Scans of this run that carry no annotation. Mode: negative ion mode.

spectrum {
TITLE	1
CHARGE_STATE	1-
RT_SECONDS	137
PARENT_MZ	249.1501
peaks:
60.9236[9]|93.0335[12]|205.1597[324]|228.9891[40]|249.1499[999]
}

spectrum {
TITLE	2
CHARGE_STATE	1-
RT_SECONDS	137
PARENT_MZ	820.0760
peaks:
61.9873[140]|66.0342[114]|307.0022[104]|466.4101[103]|596.6788[128]
606.1278[117]|641.8451[119]|820.0747[999]
}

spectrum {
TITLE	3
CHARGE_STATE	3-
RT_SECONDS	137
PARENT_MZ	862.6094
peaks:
204.2945[723]|567.2242[724]|643.7355[700]|649.0427[696]|702.2662[999]
}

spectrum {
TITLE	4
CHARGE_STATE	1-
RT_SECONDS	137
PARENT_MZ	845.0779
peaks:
60.9199[562]|60.9229[741]|99.0411[376]|197.8718[372]|329.6826[376]
468.8485[423]|471.8601[416]|635.5402[516]|702.2373[839]|845.0754[999]
}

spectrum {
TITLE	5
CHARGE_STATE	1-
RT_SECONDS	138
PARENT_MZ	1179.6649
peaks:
113.8730[143]|283.2448[404]|327.2336[999]|474.6783[143]|552.3085[688]
693.4578[143]|872.9286[149]
}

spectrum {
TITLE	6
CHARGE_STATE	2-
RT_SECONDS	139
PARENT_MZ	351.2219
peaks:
55.8080[13]|60.8360[12]|60.8620[14]|60.8648[16]|75.4699[9]
79.9563[84]|80.9642[23]|94.9799[299]|96.9590[10]|123.6203[11]
192.9906[21]|215.2088[148]|260.5305[13]|276.9757[13]|290.9874[16]
302.9859[16]|303.3533[10]|310.9926[13]|330.9862[17]|333.2101[29]
351.2215[999]|367.6808[10]
}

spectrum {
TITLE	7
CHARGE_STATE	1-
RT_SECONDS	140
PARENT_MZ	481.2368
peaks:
78.9580[244]|96.9685[27]|152.9953[999]|171.0061[41]|253.2191[25]
420.9927[21]|440.9948[33]|461.0025[70]
}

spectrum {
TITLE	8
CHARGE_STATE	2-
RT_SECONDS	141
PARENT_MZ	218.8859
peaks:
53.5505[131]|58.8303[162]|60.5746[235]|132.9895[245]|133.7615[160]
139.2206[150]|140.1857[155]|146.9626[170]|170.9872[327]|174.9889[999]
175.0376[323]|178.9929[659]|190.9928[434]|198.9818[518]|199.0004[843]
215.6011[150]
}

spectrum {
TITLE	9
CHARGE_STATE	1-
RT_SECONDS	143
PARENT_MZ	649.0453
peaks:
64.9912[11]|78.9581[20]|142.8522[12]|200.8815[22]|213.0152[31]
314.0106[17]|327.0048[12]|347.0115[20]|367.0205[22]|387.0247[25]
435.0237[190]|521.0187[21]|580.0543[19]|629.0396[29]|649.0461[999]
}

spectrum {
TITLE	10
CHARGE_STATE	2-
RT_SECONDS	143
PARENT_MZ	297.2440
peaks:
52.5879[8]|54.5823[10]|56.3042[8]|56.4541[9]|59.0126[8]
60.2505[8]|60.7357[9]|60.9271[20]|100.1626[9]|124.9442[8]
154.7545[8]|182.1579[8]|183.0117[21]|183.1388[384]|185.1181[9]
188.9955[10]|228.9890[12]|253.2193[10]|256.9848[33]|276.9901[34]
279.2335[64]|297.2440[999]
}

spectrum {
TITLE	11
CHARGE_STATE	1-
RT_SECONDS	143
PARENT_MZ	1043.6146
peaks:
77.0994[243]|220.1787[268]|283.2438[492]|301.7073[706]|327.2344[999]
524.2723[291]|595.9133[297]
}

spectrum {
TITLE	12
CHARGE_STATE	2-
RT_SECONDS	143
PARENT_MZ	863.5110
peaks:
170.4091[327]|213.0133[339]|216.2550[319]|260.2451[320]|435.0206[999]
512.6997[311]|524.6564[387]|623.2797[363]|702.0178[670]|755.0054[378]
}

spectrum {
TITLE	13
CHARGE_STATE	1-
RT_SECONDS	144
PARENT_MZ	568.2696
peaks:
60.9265[23]|78.9581[174]|96.9686[27]|152.9953[999]|171.0063[58]
481.2396[52]
}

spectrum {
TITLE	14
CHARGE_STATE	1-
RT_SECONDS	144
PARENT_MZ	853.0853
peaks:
186.8136[86]|213.0139[223]|219.0816[88]|235.0645[77]|853.0898[999]
}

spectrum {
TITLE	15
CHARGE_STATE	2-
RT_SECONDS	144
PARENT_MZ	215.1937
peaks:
60.5710[168]|77.7531[92]|122.7098[107]|125.8725[999]|128.9953[168]
157.8622[319]|159.0427[114]|166.9920[496]|171.1024[110]|182.8601[223]
194.9688[134]|194.9874[859]|195.0067[221]|197.1188[180]|219.0675[353]
}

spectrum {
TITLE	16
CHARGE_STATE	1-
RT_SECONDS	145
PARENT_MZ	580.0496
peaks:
55.0854[6]|60.9129[6]|60.9253[7]|60.9285[8]|78.9585[8]
105.0887[5]|205.0143[6]|207.9476[6]|215.0978[9]|215.1244[29]
215.1602[43]|215.1910[10]|256.9414[6]|301.7037[14]|347.0287[10]
367.0357[83]|471.0330[7]|491.0456[15]|511.0435[8]|559.0405[19]
560.0466[20]|580.0502[999]
}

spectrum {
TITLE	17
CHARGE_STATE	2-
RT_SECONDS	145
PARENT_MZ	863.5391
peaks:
120.8287[70]|131.0352[77]|178.9334[72]|207.6673[75]|215.3706[999]
435.0195[197]|629.0394[114]|711.9396[78]
}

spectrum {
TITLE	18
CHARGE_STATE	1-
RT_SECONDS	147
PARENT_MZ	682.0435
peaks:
60.9268[48]|60.9298[37]|92.9946[41]|116.0052[29]|143.0108[197]
143.9881[29]|213.0145[350]|215.0072[121]|215.0333[378]|229.0096[68]
239.0114[53]|252.0682[31]|453.0336[999]|650.0526[93]|682.0443[446]
}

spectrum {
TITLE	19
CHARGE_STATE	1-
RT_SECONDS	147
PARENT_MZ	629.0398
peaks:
60.9247[23]|60.9276[15]|61.9874[19]|414.3783[11]|501.0127[19]
609.0314[26]|629.0396[999]
}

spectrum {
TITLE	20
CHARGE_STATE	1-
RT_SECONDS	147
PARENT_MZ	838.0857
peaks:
169.1476[162]|215.9084[495]|215.9348[999]|324.1372[135]|838.0867[497]
}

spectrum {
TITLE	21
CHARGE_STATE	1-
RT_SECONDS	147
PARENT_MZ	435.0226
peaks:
152.9948[10]|215.9058[36]|215.9309[7]|307.0004[6]|327.0074[24]
347.0116[26]|367.0163[6]|395.0039[9]|408.9111[5]|415.0206[25]
435.0233[999]
}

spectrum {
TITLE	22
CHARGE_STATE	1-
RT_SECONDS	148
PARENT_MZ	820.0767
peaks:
60.9223[396]|63.4127[159]|68.5873[147]|109.9239[123]|820.0710[999]
}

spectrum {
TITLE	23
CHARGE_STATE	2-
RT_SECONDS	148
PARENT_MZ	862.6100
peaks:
60.7724[170]|64.1312[83]|71.3250[80]|102.8878[75]|149.3278[75]
213.0134[184]|215.7003[999]|258.3757[81]|292.1617[83]|715.5574[87]
895.4681[93]
}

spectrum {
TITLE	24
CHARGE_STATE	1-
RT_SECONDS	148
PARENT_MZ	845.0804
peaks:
141.8794[183]|189.8650[169]|325.1840[999]|326.1903[290]|464.3638[217]
845.0757[528]
}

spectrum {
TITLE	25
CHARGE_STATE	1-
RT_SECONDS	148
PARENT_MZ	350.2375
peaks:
51.0267[10]|78.0202[11]|79.9564[78]|80.9641[27]|88.0411[10]
270.1396[10]|290.9862[11]|350.2378[999]
}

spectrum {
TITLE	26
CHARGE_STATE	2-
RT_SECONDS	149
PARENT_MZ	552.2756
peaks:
59.0130[146]|60.8478[54]|60.8505[47]|73.2968[39]|78.9580[372]
118.6985[47]|134.0758[43]|140.0114[83]|149.1327[40]|152.9953[96]
168.0430[174]|196.0370[45]|215.2405[516]|215.2662[101]|224.0686[273]
229.1966[158]|242.0456[50]|242.0805[181]|267.2349[88]|283.2435[604]
327.2333[999]|547.2379[44]
}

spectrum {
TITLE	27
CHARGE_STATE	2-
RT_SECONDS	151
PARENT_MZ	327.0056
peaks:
59.0128[63]|60.9226[17]|60.9257[33]|89.3430[15]|183.0124[32]
184.0170[46]|185.0072[26]|185.0240[24]|188.7139[16]|190.9688[19]
229.1959[27]|265.2520[16]|278.9866[17]|280.9399[16]|283.2439[78]
285.0850[19]|286.9891[98]|293.1997[16]|301.7090[39]|307.0006[260]
309.2442[74]|327.0057[999]
}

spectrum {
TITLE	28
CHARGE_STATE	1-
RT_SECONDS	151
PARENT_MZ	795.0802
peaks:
60.9217[750]|112.8884[267]|114.1558[262]|158.1428[271]|213.0140[359]
673.8233[278]|701.8315[415]|706.7039[273]|795.0812[999]
}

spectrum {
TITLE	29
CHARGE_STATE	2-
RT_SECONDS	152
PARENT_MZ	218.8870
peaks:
60.5849[258]|61.5020[158]|87.8371[135]|106.0680[151]|121.5964[128]
132.9901[258]|135.0250[223]|142.9920[174]|170.9886[346]|174.9897[999]
175.0368[353]|178.9930[591]|190.9921[257]|198.9815[430]|199.0001[743]
201.8332[202]
}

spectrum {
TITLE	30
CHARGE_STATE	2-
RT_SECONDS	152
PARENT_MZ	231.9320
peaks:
60.5829[82]|84.9376[215]|85.9454[80]|99.9248[989]|100.9326[354]
113.9406[102]|115.9198[671]|116.9276[457]|127.8691[77]|129.9355[383]
142.9437[373]|143.9515[508]|144.9230[304]|147.9465[120]|157.9307[195]
175.9415[999]|181.8968[68]|186.9334[497]|187.9414[731]|218.6384[152]
218.6636[87]|218.9232[139]
}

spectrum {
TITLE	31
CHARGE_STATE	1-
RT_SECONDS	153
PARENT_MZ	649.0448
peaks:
60.9271[28]|78.9582[28]|122.0352[10]|213.0151[32]|239.9968[10]
301.7066[36]|314.0123[13]|327.0079[13]|342.0077[15]|347.0098[19]
350.9809[15]|367.0193[18]|387.0247[17]|435.0236[180]|436.0296[13]
541.0276[14]|580.0557[15]|629.0380[30]|649.0460[999]
}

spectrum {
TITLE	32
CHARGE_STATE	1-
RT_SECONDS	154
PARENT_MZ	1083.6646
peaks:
195.2502[117]|215.2426[391]|215.2688[990]|279.2336[999]|395.4686[92]
504.3115[208]|997.2404[108]
}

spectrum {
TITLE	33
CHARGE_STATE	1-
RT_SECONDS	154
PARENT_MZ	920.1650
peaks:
178.8824[393]|220.0746[477]|525.6407[388]|603.1926[442]|702.5989[750]
702.7212[645]|829.8497[469]|850.6807[478]|920.1711[999]
}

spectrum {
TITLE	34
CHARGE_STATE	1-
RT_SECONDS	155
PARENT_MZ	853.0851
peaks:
60.8301[118]|60.8330[104]|101.4210[68]|213.0137[189]|215.3323[544]
215.3589[459]|515.9923[88]|853.0864[999]
}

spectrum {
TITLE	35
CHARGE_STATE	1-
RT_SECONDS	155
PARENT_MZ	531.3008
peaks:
96.9592[67]|139.8711[8]|215.2003[121]|305.2492[17]|306.2537[41]
531.3008[999]
}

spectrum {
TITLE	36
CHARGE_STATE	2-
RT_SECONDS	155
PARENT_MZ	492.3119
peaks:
60.7946[45]|75.7069[23]|86.0958[23]|215.5255[179]|215.5519[78]
220.8530[37]|226.5651[24]|267.2335[999]|452.0237[22]
}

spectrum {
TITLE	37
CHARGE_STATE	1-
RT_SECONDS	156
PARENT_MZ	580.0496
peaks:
193.9349[6]|215.2349[18]|215.2600[67]|367.0345[106]|471.0297[9]
491.0480[16]|540.0369[8]|559.0350[21]|560.0431[22]|580.0499[999]
}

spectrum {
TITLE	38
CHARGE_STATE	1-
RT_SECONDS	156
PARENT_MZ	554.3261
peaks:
59.0128[60]|78.9580[138]|152.9946[27]|168.0422[56]|169.9160[26]
224.0692[80]|242.0803[89]|279.2326[137]|285.2581[142]|329.2491[999]
351.2285[27]|401.4145[30]|538.6645[28]
}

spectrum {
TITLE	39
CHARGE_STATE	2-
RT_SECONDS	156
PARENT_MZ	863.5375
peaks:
135.7993[325]|239.3988[342]|435.0175[999]|649.0477[413]|650.0515[543]
702.0283[587]
}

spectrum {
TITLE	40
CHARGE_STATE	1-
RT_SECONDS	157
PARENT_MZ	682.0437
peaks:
60.9295[83]|91.1207[33]|92.9947[56]|143.0108[202]|213.0144[323]
215.0167[277]|215.0428[204]|229.0077[69]|317.0230[32]|378.9163[29]
453.0337[999]|650.0480[71]|682.0440[510]
}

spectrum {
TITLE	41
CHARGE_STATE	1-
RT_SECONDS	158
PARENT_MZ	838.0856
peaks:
60.9225[641]|301.7113[311]|303.7109[274]|513.2585[253]|529.0206[239]
701.7374[289]|838.0852[999]
}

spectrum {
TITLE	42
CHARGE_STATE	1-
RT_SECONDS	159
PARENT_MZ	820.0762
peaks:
67.0541[128]|170.0236[138]|217.9449[136]|220.0352[132]|702.9297[150]
820.0767[999]
}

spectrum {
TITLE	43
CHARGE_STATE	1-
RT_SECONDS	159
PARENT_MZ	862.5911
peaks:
60.9137[285]|137.8259[95]|213.0158[145]|215.0576[999]|215.0842[575]
475.8990[110]|493.5281[116]
}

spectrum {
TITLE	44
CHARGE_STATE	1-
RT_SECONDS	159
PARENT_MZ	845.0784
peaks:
60.9222[692]|278.7803[298]|377.0853[301]|443.5110[325]|622.8762[306]
702.7330[648]|845.0744[999]
}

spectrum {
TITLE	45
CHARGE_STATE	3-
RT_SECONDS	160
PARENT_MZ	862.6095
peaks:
234.9490[499]|435.0156[609]|552.5926[591]|580.0447[577]|702.1519[999]
2365.9890[593]|2500.6099[582]
}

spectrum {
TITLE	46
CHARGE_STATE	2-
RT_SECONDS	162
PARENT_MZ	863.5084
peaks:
60.6682[300]|68.2115[162]|99.9413[170]|130.4556[153]|213.0148[264]
216.8726[999]|216.8985[361]|294.2721[171]|316.8814[181]|330.3380[173]
636.7769[184]|710.3775[184]
}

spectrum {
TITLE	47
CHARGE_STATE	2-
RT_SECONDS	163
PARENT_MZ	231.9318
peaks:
60.7484[73]|84.9378[228]|99.9249[908]|100.9326[317]|113.9409[103]
115.9200[588]|116.9277[473]|127.8694[189]|128.9285[91]|129.9356[306]
142.9433[313]|143.9515[483]|144.9226[171]|147.9460[134]|157.9308[145]
160.0455[61]|175.9414[999]|181.8974[117]|186.9339[508]|187.9419[582]
215.9176[467]|218.9247[128]
}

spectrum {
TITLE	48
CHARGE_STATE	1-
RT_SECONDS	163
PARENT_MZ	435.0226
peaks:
152.9955[13]|216.9784[36]|327.0067[26]|347.0123[24]|395.0116[9]
415.0218[29]|435.0232[999]
}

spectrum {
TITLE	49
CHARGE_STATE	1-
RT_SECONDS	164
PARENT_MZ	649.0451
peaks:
56.0816[12]|61.9263[12]|213.0135[37]|215.2554[156]|327.0063[13]
347.0107[17]|367.0176[24]|387.0253[25]|435.0222[207]|580.0512[29]
629.0360[35]|649.0458[999]
}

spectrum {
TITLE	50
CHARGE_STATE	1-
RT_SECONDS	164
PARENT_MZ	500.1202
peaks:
59.0129[22]|78.9579[24]|125.8724[633]|126.8803[275]|140.0113[32]
141.8677[114]|155.8829[67]|157.8627[145]|159.8778[44]|168.8912[74]
196.0381[44]|303.2331[338]|427.0905[999]|480.0066[26]
}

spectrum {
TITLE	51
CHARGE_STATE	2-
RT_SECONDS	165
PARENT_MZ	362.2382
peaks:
60.6852[28]|79.9566[72]|80.9643[17]|82.4546[13]|84.2367[11]
94.5070[12]|106.9801[36]|112.5490[11]|117.3010[13]|124.0065[37]
216.5667[36]|216.5925[60]|243.0641[12]|302.0557[14]|342.0044[14]
346.4759[14]|362.2378[999]|373.7261[13]
}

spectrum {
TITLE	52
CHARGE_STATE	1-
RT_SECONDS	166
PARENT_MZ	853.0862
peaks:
69.0385[86]|182.9824[98]|183.9291[90]|213.0144[230]|395.7004[103]
537.5207[106]|853.0892[999]
}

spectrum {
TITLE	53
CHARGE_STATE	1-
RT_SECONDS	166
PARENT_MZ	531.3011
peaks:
78.9581[12]|96.9592[61]|305.2491[50]|306.2528[171]|315.3286[9]
321.8350[8]|331.7935[8]|332.9453[8]|531.3006[999]
}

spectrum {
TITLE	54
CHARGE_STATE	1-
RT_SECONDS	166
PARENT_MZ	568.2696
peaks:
54.0356[23]|78.9580[169]|85.9356[22]|133.0160[24]|136.0115[28]
150.0415[211]|152.9952[999]|171.0064[61]|188.0300[23]|215.1898[374]
374.0309[24]|481.2376[39]
}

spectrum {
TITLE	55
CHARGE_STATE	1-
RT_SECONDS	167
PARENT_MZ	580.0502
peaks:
74.9508[6]|85.0359[5]|215.0860[7]|215.1133[11]|215.1449[53]
215.1787[16]|215.2050[7]|247.7870[5]|347.0327[7]|355.2675[17]
367.0351[94]|471.0253[7]|491.0452[19]|511.0431[7]|559.0339[16]
560.0447[19]|580.0501[999]
}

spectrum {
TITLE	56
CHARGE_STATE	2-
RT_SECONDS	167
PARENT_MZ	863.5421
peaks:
301.7103[589]|435.0183[999]|450.5746[338]|703.1344[446]|743.2970[374]
}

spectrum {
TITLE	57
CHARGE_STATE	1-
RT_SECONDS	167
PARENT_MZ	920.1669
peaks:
92.9264[361]|200.8681[363]|204.8762[391]|228.7619[312]|248.0474[373]
501.6836[384]|582.5164[357]|703.1507[999]|920.1669[778]
}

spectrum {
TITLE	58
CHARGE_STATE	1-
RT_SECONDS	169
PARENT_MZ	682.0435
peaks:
60.9339[27]|143.0109[202]|169.9503[31]|169.9680[27]|213.0149[332]
219.0892[135]|229.0094[55]|239.0098[58]|352.4092[31]|453.0338[999]
650.0533[100]|682.0439[514]
}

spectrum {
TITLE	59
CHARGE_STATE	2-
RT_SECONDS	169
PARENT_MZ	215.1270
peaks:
60.5712[67]|96.9588[50]|101.7940[44]|116.9947[96]|125.0966[44]
125.8724[999]|126.8803[71]|127.8690[51]|128.9947[81]|150.2538[66]
153.1274[80]|157.8623[284]|166.9922[201]|170.8702[67]|171.1024[74]
182.8582[183]|194.9870[442]|195.0061[99]|197.1175[82]|215.1288[194]
219.0719[147]|226.5529[46]
}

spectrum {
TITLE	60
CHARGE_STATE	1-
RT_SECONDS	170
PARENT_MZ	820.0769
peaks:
146.0083[118]|161.1225[143]|180.0871[122]|219.0906[586]|600.8297[135]
641.7741[113]|820.0746[999]
}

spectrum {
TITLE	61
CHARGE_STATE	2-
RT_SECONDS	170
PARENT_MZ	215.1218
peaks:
52.5831[56]|52.6071[47]|60.8357[142]|61.9876[62]|63.8903[52]
77.5861[49]|90.1464[46]|116.9953[57]|125.8724[999]|126.8807[144]
128.9955[170]|134.4762[59]|153.1285[104]|157.8622[320]|159.0425[84]
166.9924[221]|167.0098[64]|182.8597[319]|194.9879[548]|195.0066[86]
197.1186[84]
}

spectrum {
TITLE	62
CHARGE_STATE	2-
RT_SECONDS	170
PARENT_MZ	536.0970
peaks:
54.8531[69]|60.8367[78]|60.8395[101]|63.0018[68]|72.3659[68]
76.1076[61]|101.2130[71]|101.2947[69]|125.8725[529]|126.8802[202]
141.8676[112]|157.8628[135]|168.8908[72]|215.3159[833]|240.7471[70]
271.0043[65]|329.7878[71]|393.6342[67]|427.0911[999]
}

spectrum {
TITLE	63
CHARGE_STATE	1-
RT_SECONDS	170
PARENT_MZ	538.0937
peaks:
60.9246[219]|60.9279[150]|62.0774[96]|101.1267[87]|125.8725[229]
127.8693[484]|128.8775[246]|159.8601[145]|169.9581[105]|170.8897[142]
253.2181[386]|427.0916[416]|429.0890[999]|502.1178[117]
}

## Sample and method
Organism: Danio rerio
Mass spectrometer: Thermo Q Exactive HF-X Orbitrap
Study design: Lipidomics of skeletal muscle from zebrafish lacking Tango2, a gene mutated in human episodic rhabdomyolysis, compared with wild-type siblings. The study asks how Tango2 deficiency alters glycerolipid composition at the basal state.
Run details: time: 4 weeks; method: reversed phase C18, positive/negative switching, lipidomics; genotype: tango2 mutant; material: muscle; chromatography: Reversed phase; ACQUITY UPLC BEH C18 (100 x 2.1mm,1.7um)
Title: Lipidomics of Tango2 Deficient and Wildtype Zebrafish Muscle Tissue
